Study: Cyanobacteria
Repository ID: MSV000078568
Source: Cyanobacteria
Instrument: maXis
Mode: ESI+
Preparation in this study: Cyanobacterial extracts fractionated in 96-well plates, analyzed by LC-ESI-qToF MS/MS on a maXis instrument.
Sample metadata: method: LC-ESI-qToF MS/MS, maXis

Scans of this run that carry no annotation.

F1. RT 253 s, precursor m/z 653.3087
High [>20%]: 327.1532 349.1383 349.1984
Mid [5-20%]: 173.0536 222.0540 229.0349 324.1487 324.1992 328.1575 329.1327 329.1622 350.1394 351.1470 351.2491 352.2553 650.3574 651.2889 651.3491

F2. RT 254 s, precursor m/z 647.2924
High [>20%]: 167.0697 171.1149 203.0395 327.1531 328.1554 343.1244 345.1315 361.1310 645.2465 647.2880
Mid [5-20%]: 93.0779 119.0835 173.0574 257.1536 326.1082 327.1080 520.2069 629.3554

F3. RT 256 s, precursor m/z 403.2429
High [>20%]: 327.1552
Mid [5-20%]: 147.1157 160.0777 183.0558 191.1328 209.0337 213.1353 246.8105 251.1728 268.1526 269.1901 317.0836 328.1577 337.1644 364.1681 385.2442 401.2276 403.2375

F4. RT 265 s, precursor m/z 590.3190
High [>20%]: 110.0296 133.1002 141.0880 188.0387 221.1521 251.0591 275.1197 301.1440 324.2134 379.1443 393.1282 397.1836 408.2349 417.2234 428.1652 552.3616 573.2854 590.3266

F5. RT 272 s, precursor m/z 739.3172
High [>20%]: 739.3166
Mid [5-20%]: 541.2288
Low [<5%]: 175.1296 187.1093 231.1031 291.1671 305.1779 329.1410 363.2078 375.1987 402.2733 403.1679 409.2653 496.2623 567.2338 646.2448 705.0532 735.3745

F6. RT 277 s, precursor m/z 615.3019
High [>20%]: 311.1599 312.1633 327.1576 615.3007
Mid [5-20%]: 129.0735 173.0957 213.0175 227.0361 309.1295 313.1648 328.1588 329.1711 335.1991 345.1418 385.2240 612.2858 612.3454 613.3398

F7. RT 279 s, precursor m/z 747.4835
High [>20%]: 385.2330 386.2350
Mid [5-20%]: 325.2106 747.4723

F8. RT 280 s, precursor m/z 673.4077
High [>20%]: 385.2322 386.2387
Mid [5-20%]: 325.2144 326.2167 327.1576 344.1973 349.2027 371.1643 387.2374 670.3676
Low [<5%]: 287.1666 347.1947 373.1984 422.1688 463.2650 632.2542 671.3535

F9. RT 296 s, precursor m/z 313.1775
High [>20%]: 311.1617 313.1756
Mid [5-20%]: 96.0858 161.0788 201.1215 214.9187 215.0208 223.0740 226.0865 231.0726 246.0072 249.1515 257.0099 257.1025 267.0909 273.1884 295.2256 297.8887

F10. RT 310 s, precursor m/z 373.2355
High [>20%]: 373.2327
Mid [5-20%]: 127.0734 139.1089 148.0560 153.0919 171.0471 178.1342 191.0691 255.0449 290.1587 293.1737 295.1844 327.1691 334.1504 351.2302 356.2312 371.1799 371.2267

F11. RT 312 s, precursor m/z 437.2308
High [>20%]: 437.2290
Mid [5-20%]: 105.0676 164.1368 165.0590 173.1292 178.0490 179.0863 196.1172 257.1308 267.2238 268.1649 269.1730 296.1707 363.2151 378.1738 379.1266 404.9711 435.2720

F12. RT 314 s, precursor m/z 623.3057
High [>20%]: 623.3012
Mid [5-20%]: 145.0961 303.1569 363.2128
Low [<5%]: 99.0443 211.0784 229.1642 248.1187 261.0747 273.1901 296.2144 301.1573 320.0512 322.2030 335.6801 347.1278 364.2163 501.3241

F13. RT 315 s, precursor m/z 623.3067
High [>20%]: 623.3021
Low [<5%]: 143.0824 192.9778 199.1450 203.0682 219.1182 229.1825 231.1422 239.1751 309.1787 326.1369 330.1859 346.1647 350.9955 363.2130 376.1992 602.3346 620.3605

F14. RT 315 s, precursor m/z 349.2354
High [>20%]: 349.2331
Mid [5-20%]: 133.1070 145.1019 151.0891 166.0551 173.1412 179.0732 190.0883 221.0720 226.1404 229.0801 283.2135 284.1757 285.1327 292.0402 295.0854 319.0945 322.1237

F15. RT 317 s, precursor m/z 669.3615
High [>20%]: 363.2119 364.2177 666.3463 667.3435 669.3607
Mid [5-20%]: 181.0845 189.0509 211.1452 304.1112 329.0441 331.1868 345.1668 363.1678 417.2233 425.2583 511.7529 565.2385 667.4313

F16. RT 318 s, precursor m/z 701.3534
High [>20%]: 189.0489 363.2108 364.2159
Mid [5-20%]: 115.0714 190.0545 206.0570 219.0635 235.0583 291.0831 329.1924 345.1664 361.1352 363.1692 397.6910 491.2695 698.3156 699.3282 701.3589

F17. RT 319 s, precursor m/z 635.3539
High [>20%]: 229.0806 329.1696 330.1779
Mid [5-20%]: 135.0798 143.0806 164.9003 191.0664 207.1184 230.0904 251.1786 327.1948 331.1122 331.1819 345.1604 421.1921 449.1982 633.3408 635.3552

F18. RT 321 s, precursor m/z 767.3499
High [>20%]: 767.3450
Mid [5-20%]: 99.9179 173.0966 173.1346 225.0910 273.1606 347.1429 365.0910 381.2952 389.2267 434.2588 471.2695 603.7664 653.2753 705.3004 763.3410 763.4012 765.3993

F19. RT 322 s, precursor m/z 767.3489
High [>20%]: 767.3455
Low [<5%]: 155.0698 157.1249 158.1019 185.0944 201.0482 219.1026 235.1293 258.0832 375.2077 382.3116 387.1447 419.0627 448.2456 513.2441 591.1085 765.3413 765.4149

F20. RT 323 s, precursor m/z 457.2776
High [>20%]: 457.2748
Mid [5-20%]: 141.0652 313.1753 455.2711 455.3101
Low [<5%]: 155.0906 159.1156 185.1105 189.0506 215.0586 232.1356 235.0955 240.0992 301.3198 325.1754 331.2353 372.1526 392.6700

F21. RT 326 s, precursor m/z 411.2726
High [>20%]: 156.0373 411.2713
Mid [5-20%]: 121.0639 149.1322 169.0461 240.1313 255.1192 269.1351 281.1331 392.2631 393.2604 394.2590
Low [<5%]: 98.0349 157.0452 203.1875 205.1213 213.1642 285.1497

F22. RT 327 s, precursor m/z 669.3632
High [>20%]: 189.0507 331.1892 363.1734 666.3387 667.3426 669.3596
Mid [5-20%]: 190.0541 213.0786 219.0630 235.0574 329.1741 347.1787 357.2042 367.1821 497.2484 498.2502 499.2745 665.3037

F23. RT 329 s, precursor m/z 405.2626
High [>20%]: 405.2594
Mid [5-20%]: 121.0660 133.1026 148.0731 159.1121 165.0206 188.0659 199.1113 201.0906 253.1542 263.1406 327.2090 342.1035 345.1732 348.1637 358.2329 384.2133 403.2490

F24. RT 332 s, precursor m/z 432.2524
High [>20%]: 432.2490
Mid [5-20%]: 430.2330
Low [<5%]: 95.8692 140.0777 141.0569 149.1526 165.1328 189.1217 199.1000 201.1664 253.1901 347.1490 379.2983 379.3311 385.1339 397.3091 399.3305 399.7891

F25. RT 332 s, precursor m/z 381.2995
High [>20%]: 379.2517 379.2879 381.2965
Mid [5-20%]: 121.0614 140.1112 163.0702 169.1003 185.0927 207.1354 215.1285 265.0808 269.1045 271.1508 305.1926 329.1735 331.1590 359.1671 363.3073

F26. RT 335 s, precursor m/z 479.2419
High [>20%]: 479.2434
Mid [5-20%]: 129.0692 143.0975 149.0144 186.1331 206.0991 237.0623 239.1322 257.0389 261.1213 286.1320 311.1678 313.1721 393.1954 395.1158 459.2880 460.2420 477.2611

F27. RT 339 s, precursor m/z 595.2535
High [>20%]: 595.2509
Mid [5-20%]: 105.0694 181.1006 191.0666 305.1786 345.1659 509.1785 593.2638 593.3162 593.3507
Low [<5%]: 165.0565 179.0694 259.1657 294.7780 411.4019 452.6983 575.3280 592.3253

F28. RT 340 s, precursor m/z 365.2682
High [>20%]: 347.2596 365.2681
Mid [5-20%]: 97.0619 105.0312 123.0804 144.0586 187.0057 218.0229 219.0438 283.1702 287.1530 288.1623 300.1467 301.1233 310.2157 316.1541 330.1355 348.2547

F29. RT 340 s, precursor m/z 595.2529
High [>20%]: 595.2527
Mid [5-20%]: 151.1128 181.1023 189.0928 221.0484 245.1541 287.1646 291.1968 293.2148 303.1886 327.1693 371.2052 383.1722 459.2601 495.2702 544.2893 559.2449 593.3566

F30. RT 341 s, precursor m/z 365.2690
High [>20%]: 347.2540 365.2655
Mid [5-20%]: 107.0499 113.0606 155.0833 171.0759 193.0856 195.1154 245.0156 276.0877 284.1119 287.0853 297.1404 301.0575 309.1650 323.0889 342.1586 348.2616

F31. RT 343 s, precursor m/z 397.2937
High [>20%]: 397.2922
Mid [5-20%]: 254.1821 283.1878 379.2797 395.2737
Low [<5%]: 98.0322 113.0215 151.0746 169.0789 174.0488 197.1147 231.1667 253.1769 255.1909 269.1747 296.2006 317.1567 380.2875

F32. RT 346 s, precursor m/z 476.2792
High [>20%]: 476.2736
Mid [5-20%]: 145.0596 149.0943 175.0709 179.0837 189.1246 196.0950 199.1475 261.0747 268.1031 270.1340 275.1688 305.1807 311.1623 313.1760 391.1293 416.2555 474.2480

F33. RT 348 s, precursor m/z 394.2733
High [>20%]: 295.1861 296.1918
Mid [5-20%]: 134.0661 140.0447 170.1008 179.1077 191.1433 213.1609 255.1647 261.0265 305.1494 313.1738 317.1964 324.1662 376.2580 379.2791 392.2615 394.2680

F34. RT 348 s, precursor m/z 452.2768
High [>20%]: 452.2777
Mid [5-20%]: 143.0887 151.0375 155.0558 160.0673 163.0753 259.0622 274.1844 311.1616 344.1971 354.6626 357.1708 365.1962 377.2148 395.2995 406.1779 411.1267 450.2732

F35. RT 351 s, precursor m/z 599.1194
High [>20%]: 599.1118
Mid [5-20%]: 128.0627 137.0581 150.0229 175.1059 193.0525 197.1337 204.1164 262.1506 274.1831 325.1102 336.1697 343.2238 393.1837 538.2010 577.1276 595.3559 596.3381

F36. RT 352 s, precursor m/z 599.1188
High [>20%]: 578.1332 599.1133
Mid [5-20%]: 105.0646 149.0216 165.0589 185.1001 190.0948 212.0282 237.1479 243.0971 265.1534 268.1589 359.1488 397.2904 399.1903 435.2820 579.1434 597.3464

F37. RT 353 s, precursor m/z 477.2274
High [>20%]: 189.0513 190.0596 311.1619 312.1696 313.1655
Mid [5-20%]: 107.0807 109.1128 153.0849 203.0710 273.1815 278.1020 314.1504 314.1786 348.2480 351.1147 457.2888 475.2426 475.3201

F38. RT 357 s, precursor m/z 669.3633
High [>20%]: 189.0506 190.0561 331.1878 363.1770 667.3460 669.3608
Mid [5-20%]: 195.0943 219.0633 235.0587 259.0893 262.0797 273.1955 275.1985 305.1981 361.1605 364.1756 429.1492 497.2859

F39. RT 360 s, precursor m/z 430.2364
High [>20%]: 427.2851 430.2339
Mid [5-20%]: 129.0658 156.1336 163.0731 175.0795 184.2344 189.1228 203.1044 213.0904 225.1636 248.1473 255.1778 298.2160 325.2134 343.2255 371.2552 409.2706

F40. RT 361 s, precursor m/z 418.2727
High [>20%]: 418.2706
Mid [5-20%]: 125.0890 131.0826 136.0834 137.0627 138.0875 139.0434 157.1025 163.1137 179.1000 182.1010 183.1231 196.1651 221.1195 255.1215 306.1730 346.6577 371.1939

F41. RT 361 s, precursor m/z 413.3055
High [>20%]: 107.0499 109.1046 115.0524 135.0776 153.0551 173.0942 235.1272 252.1356 269.1252 283.1300 333.2020 367.1937 371.1612 384.1978 392.3000 394.1826 411.3575 413.3070

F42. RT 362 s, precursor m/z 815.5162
High [>20%]: 418.2664 467.2773 815.5061
Mid [5-20%]: 139.0761 165.0542 187.0709 205.0811 357.1937 390.2537 409.2566 419.2714 449.2953 463.2799 468.2796 569.3482 613.3062 774.3207 811.5875

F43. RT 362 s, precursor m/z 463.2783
High [>20%]: 105.0698 135.1168 141.0689 149.1017 195.1213 202.0851 215.1364 223.1424 271.1640 276.1935 296.1667 319.0766 343.2269 344.2284 409.2623 427.2808 461.2399 463.2775

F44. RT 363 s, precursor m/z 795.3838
High [>20%]: 795.3759
Mid [5-20%]: 467.2730
Low [<5%]: 171.0914 205.0857 207.0669 213.0436 275.1564 327.1548 349.2041 353.1764 355.1841 390.2567 397.1951 418.2951 421.2330 593.3752 705.3058 793.4009

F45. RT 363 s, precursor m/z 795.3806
High [>20%]: 795.3760
Low [<5%]: 91.0554 147.0751 193.1213 368.1508 368.2921 399.1896 415.2086 418.2761 420.2609 432.2519 436.2785 467.2739 484.2744 791.4416 792.4167 793.3305 793.5196

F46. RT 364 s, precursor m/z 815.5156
High [>20%]: 467.2769 815.5078
Mid [5-20%]: 156.0870 198.9958 211.1130 219.1229 236.1372 310.2255 418.2703 419.2643 430.2383 446.2366 448.2365 467.3217 468.2769 531.2361 811.4011 813.4680

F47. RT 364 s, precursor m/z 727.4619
High [>20%]: 390.2616 727.4594
Mid [5-20%]: 136.0738 161.0609 205.0068 214.1575 251.1437 346.2605 361.1614 389.1832 393.2932 396.2987 417.2226 428.3002 441.2898 528.0664 713.4208 725.4205

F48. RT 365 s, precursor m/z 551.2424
High [>20%]: 551.2389
Mid [5-20%]: 105.0649 140.0636 145.1114 173.0861 190.9811 197.1193 263.2211 271.0706 302.1600 310.1592 314.9164 323.0100 360.2621 361.2072 383.1915 481.2836 549.3095

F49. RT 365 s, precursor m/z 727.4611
High [>20%]: 727.4592
Mid [5-20%]: 257.1471 278.0787 299.1713 305.1670 373.1517 381.2020 390.2624 415.1725 430.2373 433.2246 535.2904 584.3387 723.3651 724.3822 724.4020 725.3543 725.3942

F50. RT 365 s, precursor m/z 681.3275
High [>20%]: 107.0539 151.1061 160.0523 189.0521 212.0657 233.0421 235.1067 237.1631 305.1288 321.0771 329.1469 343.1273 507.2196 612.3995 678.4684 679.2947 679.3721 681.3310

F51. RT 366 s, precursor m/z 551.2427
High [>20%]: 551.2380
Mid [5-20%]: 489.2985
Low [<5%]: 143.0830 155.0708 158.0392 189.0497 200.1130 275.0799 306.1588 341.1026 361.2093 373.1979 389.6706 398.1238 529.5911 547.2769 547.3194 549.2960

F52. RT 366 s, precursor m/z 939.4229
High [>20%]: 939.4164
Mid [5-20%]: 131.0825 138.1318 153.0205 158.0643 201.1638 272.1793 287.1703 331.1932 499.2537 551.2406 612.2617 626.7664 647.2408 791.7920 935.5061 936.4644 937.4998

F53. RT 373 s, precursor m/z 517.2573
High [>20%]: 517.2545
Mid [5-20%]: 199.0720 515.2614
Low [<5%]: 147.0818 153.0567 189.0556 198.9681 218.0756 267.0421 276.0977 277.1106 293.1773 343.1342 369.1679 466.1658 494.2863 498.3168 499.3277

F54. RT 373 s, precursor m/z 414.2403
High [>20%]: 337.2363 414.2396
Mid [5-20%]: 122.0950 138.0898 145.1019 158.1494 185.0565 190.0993 274.1842 303.1886 313.1742 321.1564 357.2239 391.2203 394.2670 396.2783 397.3076 398.2964

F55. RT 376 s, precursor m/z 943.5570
High [>20%]: 483.2699 484.2735
Mid [5-20%]: 313.1779 337.1756 421.2725 465.2575 485.2839 486.2816 553.3060
Low [<5%]: 157.1051 195.0961 338.1864 407.1299 422.2771 437.2603 479.2392 499.2447

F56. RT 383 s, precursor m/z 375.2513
High [>20%]: 105.0700 122.0936 145.0978 215.1800 257.1888 375.2473
Mid [5-20%]: 117.0726 133.1006 135.0787 173.1299 187.1104 190.1233 231.2180 256.1693 258.1858 372.2979 373.1823 373.2892

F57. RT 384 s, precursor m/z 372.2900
High [>20%]: 105.0686 122.0949 258.1864 260.1974 372.2881
Mid [5-20%]: 120.0858 121.0640 125.0580 133.0832 227.0246 230.1345 235.1296 241.0908 274.1588 327.2494 341.1474 362.2868 369.2450

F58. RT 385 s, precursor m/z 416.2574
High [>20%]: 416.2558
Low [<5%]: 149.0533 181.1225 182.1225 185.0751 195.1211 207.1015 221.1077 239.1256 271.1510 329.1743 330.1861 337.2233 381.2799 397.1797 397.2787 397.3028 414.2868

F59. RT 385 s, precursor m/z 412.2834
High [>20%]: 98.0369 105.0707 139.1091 167.0699 169.1265 181.1241 185.0765 189.0745 199.1283 215.1815 233.1469 256.0793 282.9961 286.1746 288.0136 377.2812 397.2936 412.2824

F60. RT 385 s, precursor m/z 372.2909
High [>20%]: 105.0697 106.0740 122.0940 227.1284 372.2902
Mid [5-20%]: 120.0791 129.0678 157.0901 189.0444 229.1013 245.1092 258.1813 260.1994 272.1960 274.1862 286.1656 299.2233 313.2131

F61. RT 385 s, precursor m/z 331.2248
High [>20%]: 331.2253
Mid [5-20%]: 143.0975 153.1290 153.1684 169.0100 177.0470 200.0449 200.0871 212.0341 236.0215 239.1014 241.1122 245.2308 255.2042 270.7662 289.1979 313.1743 315.2206

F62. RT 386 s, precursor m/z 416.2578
High [>20%]: 416.2542
Low [<5%]: 119.0900 130.0206 147.0781 161.1421 168.0540 181.1236 210.0419 229.1254 271.1517 321.2100 334.1726 374.1639 374.1908 397.1980 399.1959 413.2351 414.2707

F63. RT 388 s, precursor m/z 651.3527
High [>20%]: 189.0506 190.0582 219.0597 345.1669 347.1839 649.3281 649.4404 651.3486
Mid [5-20%]: 191.0703 235.0573 244.0688 246.0835 289.0854 311.1547 337.2258 343.1469 413.1560 648.3327

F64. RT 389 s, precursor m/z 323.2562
High [>20%]: 323.2543
Mid [5-20%]: 183.1035 319.2232 320.2260 321.2262
Low [<5%]: 95.0856 127.0174 139.1184 165.0922 167.1109 238.2219 249.1107 265.2470 275.1989 283.2617 284.0986 285.2761 309.1577

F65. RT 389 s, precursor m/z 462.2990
High [>20%]: 462.2964
Mid [5-20%]: 143.0879 231.1422 416.2532 460.2749
Low [<5%]: 159.0794 183.0988 206.9897 257.1409 274.1862 291.1939 306.1798 327.1154 333.1074 361.6615 397.6833 404.1993 427.2882

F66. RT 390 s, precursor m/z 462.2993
High [>20%]: 462.2971
Mid [5-20%]: 460.2785
Low [<5%]: 99.0782 147.1325 149.0940 163.0781 165.0513 289.1699 289.1936 293.1287 294.1645 322.1760 324.1811 350.1662 366.2598 394.1628 417.2460 459.2771

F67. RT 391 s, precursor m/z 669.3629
High [>20%]: 189.0507 190.0570 219.0602 667.3453 669.3580
Mid [5-20%]: 143.0498 161.0593 173.0804 195.1516 222.0854 263.0913 270.3067 291.0846 319.1503 331.1838 331.2161 375.2494 666.3270

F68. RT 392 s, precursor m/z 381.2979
High [>20%]: 309.2025 381.2952
Mid [5-20%]: 105.0657 144.0728 167.0980 175.0714 197.1026 207.1013 233.2287 251.0400 256.1683 317.1562 318.1778 340.1330 345.1397 345.2100 363.2464 379.2707

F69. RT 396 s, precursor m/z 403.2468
High [>20%]: 331.1877 332.1871 403.2430
Mid [5-20%]: 147.0818 162.0224 184.0884 223.0919 251.1283 267.2112 273.1095 275.1955 279.1053 287.1561 325.2164 333.1918 350.6525 380.6712 401.2171

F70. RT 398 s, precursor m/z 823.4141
High [>20%]: 823.4093
Mid [5-20%]: 189.0500 189.0910 416.2513 417.2575 418.2833 434.2628
Low [<5%]: 149.1020 199.0969 237.1145 295.1474 313.1710 321.1639 406.2632 534.2651 538.2426 553.1951 821.4424

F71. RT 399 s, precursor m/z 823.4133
High [>20%]: 823.4102
Mid [5-20%]: 434.2635
Low [<5%]: 111.0447 135.1195 150.0685 211.1196 297.1286 319.1522 355.2805 356.2840 416.2535 435.2680 443.2379 536.7758 802.4183 809.4769 821.4368 821.5179

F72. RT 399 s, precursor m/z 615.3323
High [>20%]: 615.3268
Mid [5-20%]: 159.0823 172.0930 177.0817 231.1696 235.1268 243.0589 244.0658 246.1203 270.1181 273.1838 274.1901 289.1830 342.1441 343.1461 433.2880 595.3669 613.3556

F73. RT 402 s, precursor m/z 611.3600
High [>20%]: 117.0662 121.0637 147.0794 173.0918 183.0780 185.0925 195.0570 231.1067 233.1107 235.1068 243.0611 287.1595 303.1589 305.1709 343.1492 609.3438 609.3880 611.3516

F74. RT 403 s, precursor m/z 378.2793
High [>20%]: 257.1877 378.2772
Mid [5-20%]: 52.9852 105.0676 122.0961 145.0996 148.0744 173.1450 184.1323 185.0916 187.1127 191.1456 195.1385 205.1524 215.1797 216.1845 259.2037 261.1006
